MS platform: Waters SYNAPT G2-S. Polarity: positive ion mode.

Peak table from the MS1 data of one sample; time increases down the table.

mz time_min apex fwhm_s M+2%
787.5979 23.41 1.4e3 144 -
347.3132 23.41 8.1e2 46 -
745.5469 23.41 8.0e2 144 -
252.1705 23.41 6.9e2 254 -
485.3570 23.41 6.1e2 41 -
655.3757 23.41 5.4e2 78 -
224.1281 23.41 5.4e2 132 -
785.5750 23.41 4.0e2 66 -
787.6144 23.47 1.4e3 53 -
762.2062 23.47 1.4e3 46 -
701.4168 23.47 1.3e3 41 -
803.6557 23.47 9.4e2 54 -
661.4653 23.47 8.0e2 20 -
457.2697 23.47 7.6e2 127 -
311.2038 23.47 7.6e2 53 -
703.4079 23.47 7.2e2 16 -
773.5796 23.47 6.2e2 95 -
837.5941 23.47 6.1e2 54 -
669.6228 23.47 5.7e2 46 -
760.5756 23.47 5.7e2 140 -
759.5594 23.47 5.6e2 61 -
731.5292 23.47 5.4e2 50 -
542.2628 23.47 5.4e2 53 -
786.6097 23.47 4.2e2 41 -
372.6582 23.47 3.7e2 29 -
621.4007 23.53 1.1e3 58 -
673.3372 23.53 1.0e3 98 -
591.3837 23.53 7.2e2 152 -
813.6115 23.53 7.1e2 46 -
431.3907 23.53 6.6e2 37 -
809.5706 23.53 5.6e2 17 -
250.1909 23.53 5.3e2 41 -
799.6209 23.53 4.8e2 24 -
441.2961 23.53 4.5e2 81 -
815.6611 23.61 9.7e2 70 -
844.6706 23.61 8.7e2 32 -
763.2221 23.61 8.5e2 42 -
720.5236 23.61 7.2e2 41 -
277.1903 23.61 6.6e2 157 -
696.6544 23.61 6.1e2 42 -
